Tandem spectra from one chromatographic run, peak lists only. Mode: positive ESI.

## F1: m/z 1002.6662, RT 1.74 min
104.1086 1 / 184.0682 1 / 459.2457 2 / 478.3224 1 /
496.3394 10 / 518.3176 12 / 519.3308 1 / 534.2899 9 /
535.3014 1 / 755.0110 1 / 899.3617 1 / 910.5425 1 /
942.4589 1 / 954.5511 1 / 991.6639 21 / 999.4284 1 /
1002.6519 100

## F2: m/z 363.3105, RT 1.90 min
59.0676 3 / 71.0861 5 / 89.0609 13 / 151.0927 10 /
177.1156 7 / 183.0663 7 / 195.0379 25 / 195.1225 100 /
251.0484 9 / 254.1776 3 / 286.2183 9 / 303.2094 12 /
303.2222 64 / 321.2277 5 / 322.2294 6 / 328.2719 13 /
363.3076 70

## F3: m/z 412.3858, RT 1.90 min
59.0632 72 / 97.1018 2 / 100.1102 5 / 146.8773 6 /
148.8886 3 / 217.0186 23 / 218.0197 43 / 293.0027 13 /
352.0531 2 / 359.3021 3 / 377.2838 5 / 395.2835 6 /
412.3915 100

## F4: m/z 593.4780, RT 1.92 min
59.0626 4 / 137.1316 2 / 195.0343 6 / 217.2052 3 /
277.2179 10 / 279.2334 21 / 280.2321 7 / 313.2434 5 /
373.3479 3 / 389.3407 16 / 391.3481 3 / 399.3161 10 /
401.3323 5 / 403.3479 11 / 403.3663 3 / 419.3297 5 /
425.3410 3 / 435.3513 3 / 445.3254 3 / 445.3530 4 /
449.3731 3 / 451.3807 6 / 461.3681 5 / 463.3692 3 /
474.2630 4 / 475.3912 4 / 533.3485 15 / 533.3690 4 /
535.3964 4 / 539.4335 11 / 540.4471 6 / 557.4568 43 /
558.4572 33 / 575.4666 100 / 576.4745 12 / 593.4730 86

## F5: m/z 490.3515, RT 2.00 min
59.0644 16 / 89.0598 1 / 135.1202 1 / 195.0379 2 /
203.1374 1 / 205.2034 2 / 319.1978 2 / 326.2117 2 /
430.1855 4 / 447.2615 2 / 455.2423 2 / 455.3341 3 /
455.3537 8 / 473.3626 13 / 490.3559 100

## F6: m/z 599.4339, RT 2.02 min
59.0631 7 / 319.1948 100 / 337.2061 13 / 599.4385 74

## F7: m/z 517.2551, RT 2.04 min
59.0657 3 / 119.0872 40 / 135.0797 2 / 157.0931 2 /
184.0736 4 / 184.0801 5 / 217.0186 6 / 237.1494 7 /
271.2527 3 / 271.2911 4 / 295.2254 3 / 456.9385 7 /
457.2719 5 / 458.2723 12 / 458.2978 14 / 517.2545 100

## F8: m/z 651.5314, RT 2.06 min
59.0632 13 / 184.0748 2 / 253.0927 1 / 312.2497 1 /
376.3101 2 / 377.3190 1 / 457.3278 1 / 457.3655 1 /
474.2535 1 / 511.3574 3 / 591.2864 5 / 593.4811 3 /
634.4814 2 / 649.4769 1 / 649.5110 1 / 651.5281 100

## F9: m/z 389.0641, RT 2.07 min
116.9686 24 / 134.9777 5 / 152.9906 3 / 195.0359 100 /
371.0540 19 / 389.0638 8

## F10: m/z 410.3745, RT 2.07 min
59.0628 42 / 59.0859 1 / 71.0885 1 / 115.0790 1 /
149.0227 13 / 167.0310 1 / 253.2255 1 / 316.2730 1 /
393.2296 5 / 393.3130 2 / 393.3371 1 / 410.3751 100

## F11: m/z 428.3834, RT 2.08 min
59.0627 50 / 271.1438 1 / 308.2080 2 / 327.0825 2 /
346.0347 2 / 368.0126 3 / 369.1941 3 / 369.2137 12 /
375.3202 1 / 393.3362 21 / 393.3593 4 / 411.2618 4 /
411.3136 3 / 411.3305 2 / 428.3851 100

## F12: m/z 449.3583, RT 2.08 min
59.0669 17 / 67.0562 1 / 116.9680 7 / 119.0908 5 /
195.0385 20 / 228.1958 4 / 249.1600 8 / 275.2412 3 /
332.2177 3 / 389.1991 36 / 403.3648 27 / 413.3333 10 /
413.3570 27 / 431.3499 49 / 449.3591 100

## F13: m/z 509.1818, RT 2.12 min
175.0120 3 / 184.0776 10 / 195.0323 2 / 223.0487 19 /
279.1172 6 / 321.0295 5 / 326.8789 2 / 327.1947 7 /
335.1766 1 / 369.2244 2 / 390.9662 1 / 397.0578 7 /
397.0685 5 / 448.9797 4 / 448.9991 3 / 453.1228 42 /
453.1512 1 / 509.1812 100

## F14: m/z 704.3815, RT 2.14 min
104.1073 3 / 184.0719 11 / 195.0333 4 / 492.3407 6 /
510.3520 100 / 532.3267 2 / 704.3822 17

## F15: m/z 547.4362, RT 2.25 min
59.0623 12 / 116.9729 11 / 119.0858 24 / 184.0820 8 /
195.0372 100 / 196.0409 23 / 217.0161 9 / 232.9809 41 /
250.9896 17 / 255.2107 7 / 324.9044 11 / 341.3063 12 /
342.2846 12 / 342.3036 27 / 342.3210 19 / 353.2211 8 /
397.3179 29 / 427.0121 45 / 433.3323 13 / 443.3203 13 /
487.2684 25 / 487.2987 28 / 487.3181 18 / 488.2660 29 /
488.2818 75 / 489.2084 44 / 489.2389 62 / 493.3984 19 /
507.2154 19 / 511.4126 61 / 529.4164 66 / 529.4371 24 /
530.3704 14 / 531.2565 24 / 531.2825 5 / 545.6396 19

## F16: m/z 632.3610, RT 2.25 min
59.0650 9 / 84.0895 3 / 100.1136 35 / 101.1145 21 /
102.0890 10 / 102.1263 7 / 119.0864 16 / 120.0854 5 /
120.0908 5 / 121.1026 5 / 263.1289 10 / 264.1251 6 /
265.1483 5 / 281.2437 7 / 398.2077 4 / 411.1766 9 /
413.1823 22 / 454.1878 7 / 531.2767 30 / 532.2709 18 /
532.2858 18 / 533.2618 21 / 533.2870 100 / 533.3453 8 /
547.3619 10 / 573.4207 26 / 615.4704 4 / 615.5275 16 /
630.3478 14

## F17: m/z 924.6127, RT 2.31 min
133.0864 2 / 195.1237 34 / 217.0178 6 / 377.3271 62 /
393.0909 2 / 394.3514 100 / 411.0454 9 / 412.0522 6 /
531.2772 6 / 924.6029 15

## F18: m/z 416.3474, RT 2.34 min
59.0636 31 / 119.0894 3 / 120.0903 3 / 195.0732 3 /
255.2071 2 / 295.1938 46 / 296.1978 100 / 297.2057 6 /
299.1590 2 / 313.2111 13 / 314.2089 28 / 353.3402 6 /
355.2489 2 / 356.2182 33 / 356.2520 6 / 374.2276 3 /
399.1994 9 / 399.2502 15 / 399.3427 5 / 416.3438 47

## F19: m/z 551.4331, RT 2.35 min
59.0623 4 / 119.0852 17 / 120.0885 8 / 129.0548 3 /
133.0607 3 / 135.0817 5 / 195.0305 3 / 237.1625 3 /
238.1686 8 / 280.1295 8 / 294.9860 3 / 295.1937 100 /
297.1374 5 / 309.1345 4 / 313.2055 27 / 357.2834 4 /
400.2039 5 / 414.2004 3 / 490.2338 3 / 491.1436 4 /
491.2206 7 / 491.2374 3 / 491.5878 2 / 533.4461 4 /
534.2897 72 / 551.4344 81

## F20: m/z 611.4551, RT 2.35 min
277.2205 3 / 279.2342 8 / 280.2327 6 / 281.1803 3 /
295.1933 100 / 313.2054 29 / 355.0706 2 / 355.2087 3 /
355.2249 7 / 404.3583 5 / 491.2215 4 / 551.4334 80 /
558.4423 8 / 558.4680 6 / 569.4395 6 / 569.4695 2 /
575.4594 4 / 576.4699 30 / 594.4788 28 / 611.4597 22

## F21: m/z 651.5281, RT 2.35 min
59.0631 10 / 184.0726 20 / 185.0793 6 / 355.2884 3 /
395.0622 2 / 395.0860 2 / 425.2316 3 / 457.3269 5 /
489.2000 3 / 591.1883 2 / 591.3822 3 / 593.4622 2 /
607.3832 4 / 633.4075 2 / 649.4419 2 / 651.5259 100

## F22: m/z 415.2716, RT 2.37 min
119.0853 4 / 281.1803 2 / 295.1942 100 / 296.1992 7 /
303.0821 3 / 313.2054 24 / 355.2167 26 / 355.2519 3 /
373.2279 4

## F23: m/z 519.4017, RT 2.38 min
195.0396 7 / 239.1657 11 / 262.9890 2 / 295.1911 20 /
301.2039 2 / 303.2343 7 / 313.2114 7 / 347.2916 10 /
389.3411 6 / 459.2018 31 / 460.2571 18 / 501.3934 3 /
519.3991 100

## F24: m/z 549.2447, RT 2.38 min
119.0852 23 / 120.0884 9 / 133.0659 4 / 195.0332 2 /
232.9807 6 / 263.1237 6 / 264.1327 4 / 307.1130 3 /
355.2832 18 / 398.2029 7 / 411.1708 3 / 412.1906 3 /
489.2216 31 / 531.2683 4 / 532.2740 100 / 549.2412 2

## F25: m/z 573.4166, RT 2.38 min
116.9713 10 / 195.0371 80 / 237.0791 4 / 317.1829 18 /
453.1800 100 / 469.1236 12 / 471.1856 4 / 471.1980 27 /
513.0921 3 / 513.1937 8 / 513.3321 38 / 555.4301 6 /
555.4617 6

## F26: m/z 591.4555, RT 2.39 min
59.0621 23 / 119.0841 1 / 195.0313 1 / 250.9940 1 /
289.1459 1 / 311.2226 2 / 339.2476 9 / 355.2783 2 /
402.3458 1 / 427.0156 1 / 490.2255 1 / 531.3298 1 /
533.3340 3 / 533.3539 7 / 556.4380 2 / 556.4581 1 /
573.4576 4 / 574.4478 7 / 591.4546 100

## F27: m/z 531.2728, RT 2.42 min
91.0556 1 / 119.0857 46 / 133.0652 7 / 177.0908 1 /
195.0336 1 / 235.1462 1 / 237.1622 1 / 243.0954 1 /
263.1288 5 / 279.1216 1 / 307.1184 3 / 337.1089 1 /
337.1426 2 / 397.2030 8 / 411.1788 6 / 472.2964 1 /
495.3496 1 / 531.2736 100

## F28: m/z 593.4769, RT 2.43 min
59.0620 6 / 95.0875 1 / 116.9663 3 / 119.0860 1 /
187.1454 2 / 195.0336 7 / 245.2306 1 / 247.1768 2 /
263.1978 2 / 265.2170 2 / 277.2203 1 / 279.2327 10 /
280.2336 4 / 319.1899 2 / 373.3315 2 / 391.3502 2 /
399.3069 4 / 401.3393 2 / 403.3606 10 / 404.3537 4 /
421.3556 2 / 426.3429 2 / 461.3709 1 / 462.3691 4 /
463.3283 1 / 476.3817 1 / 522.4417 5 / 533.2828 2 /
540.4424 14 / 557.4578 20 / 557.4902 2 / 558.4599 43 /
575.4661 31 / 575.4982 2 / 576.4629 23 / 593.4734 100

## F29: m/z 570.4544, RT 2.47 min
89.0616 3 / 133.0865 6 / 177.1117 3 / 184.0746 1 /
221.1415 1 / 265.1625 1 / 327.1952 2 / 353.2131 1 /
371.2271 25 / 376.3135 5 / 428.9843 1 / 441.7635 1 /
442.2567 1 / 442.9965 1 / 489.4345 1 / 499.4505 1 /
512.3600 1 / 517.4493 1 / 524.3802 1 / 525.3560 1 /
525.3795 4 / 535.4006 1 / 535.4447 5 / 553.4263 6 /
553.4733 1 / 570.4534 100

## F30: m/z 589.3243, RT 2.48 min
59.0630 12 / 201.0428 1 / 282.2471 1 / 395.0756 1 /
531.2677 1 / 546.3508 2 / 547.3500 1 / 572.4924 1 /
587.4393 1 / 589.3241 100

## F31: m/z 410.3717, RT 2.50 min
59.0626 82 / 97.0643 3 / 113.1311 6 / 115.0761 10 /
133.0831 4 / 149.0239 100 / 167.0343 24 / 261.1427 6 /
279.1516 5 / 321.2069 13 / 328.2296 17 / 375.3005 4 /
392.3541 4 / 393.1999 11 / 393.2246 29 / 393.2391 4 /
393.3164 4 / 410.3687 100

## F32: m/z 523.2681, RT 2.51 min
59.0634 13 / 104.1073 2 / 184.0717 19 / 185.0732 3 /
235.1445 4 / 238.9973 4 / 403.2147 100 / 421.2189 9 /
463.2033 10 / 469.3983 5 / 505.3279 10 / 505.4123 10 /
505.4262 10 / 506.3540 5 / 523.2681 79

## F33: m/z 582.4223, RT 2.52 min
104.1080 2 / 184.0734 12 / 506.3593 7 / 524.3693 100 /
582.4175 11

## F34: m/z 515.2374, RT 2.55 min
146.8681 1 / 148.8875 2 / 217.0193 1 / 232.9829 14 /
233.0652 1 / 250.9932 10 / 272.1538 1 / 321.2030 2 /
321.2253 2 / 452.4160 1 / 462.3888 1 / 513.5974 1 /
515.2372 100

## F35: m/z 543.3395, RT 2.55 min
86.0998 1 / 104.1078 8 / 162.9512 1 / 184.0720 1 /
216.8988 1 / 217.0205 1 / 240.0974 1 / 240.1104 1 /
265.1793 1 / 316.9565 2 / 319.2195 2 / 321.2386 1 /
323.2216 1 / 329.1985 1 / 341.3037 5 / 364.1932 1 /
379.2660 3 / 395.1814 1 / 447.2214 2 / 447.2958 2 /
459.2220 4 / 477.2265 2 / 483.2051 3 / 506.2952 3 /
506.3612 13 / 513.8125 6 / 525.4022 1 / 543.3413 100

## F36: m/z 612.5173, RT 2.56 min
185.1175 3 / 261.2215 2 / 263.2372 5 / 277.2199 2 /
279.2316 31 / 281.2473 4 / 297.2407 16 / 315.2527 16 /
375.3590 3 / 391.3544 13 / 399.3298 2 / 403.3499 2 /
405.3726 11 / 417.3399 3 / 421.3670 3 / 435.3466 18 /
463.3766 2 / 541.4555 5 / 559.4667 47 / 577.4795 100 /
595.4885 56 / 612.5190 17

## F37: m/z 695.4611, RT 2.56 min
59.0646 5 / 100.1157 13 / 104.1064 7 / 217.0173 10 /
218.0164 8 / 327.2259 8 / 337.2325 3 / 554.3377 100 /
580.5270 41 / 580.5465 27 / 617.4710 47 / 635.1807 11 /
635.4272 28 / 635.4523 28 / 661.2267 11 / 695.4695 52

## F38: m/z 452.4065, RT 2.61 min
89.0609 14 / 133.0861 23 / 151.0961 2 / 177.1121 7 /
195.1227 3 / 239.1491 100 / 435.3670 40

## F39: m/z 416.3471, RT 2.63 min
58.8920 2 / 59.0624 82 / 119.0889 5 / 120.0861 6 /
149.0218 2 / 156.0631 2 / 199.0707 6 / 219.0667 2 /
255.1943 4 / 281.1371 3 / 295.0116 3 / 295.9760 2 /
297.2677 3 / 299.1526 2 / 299.1689 6 / 304.0839 3 /
321.2051 3 / 339.2143 4 / 371.2299 4 / 380.2412 2 /
399.2511 49 / 399.3553 7 / 416.3486 100

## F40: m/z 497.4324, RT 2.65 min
89.0608 23 / 90.0642 6 / 133.0864 34 / 134.0901 8 /
177.1118 17 / 178.1139 6 / 181.1653 5 / 184.0743 13 /
185.0772 5 / 195.0395 3 / 195.1201 5 / 199.1708 9 /
217.1797 4 / 222.1461 4 / 239.1479 5 / 266.1773 3 /
283.1751 100 / 284.1793 92 / 314.2784 4 / 435.2597 3 /
437.1807 3 / 444.3980 6 / 479.1968 8 / 479.3286 8 /
479.3905 2 / 480.3965 71

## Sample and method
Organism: Homo sapiens
Study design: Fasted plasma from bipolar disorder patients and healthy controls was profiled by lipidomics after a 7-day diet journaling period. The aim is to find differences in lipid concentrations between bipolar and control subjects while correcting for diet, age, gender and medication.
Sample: clinical group: healthy control; material: fasted plasma; method: positive mode QTOF
Dataset: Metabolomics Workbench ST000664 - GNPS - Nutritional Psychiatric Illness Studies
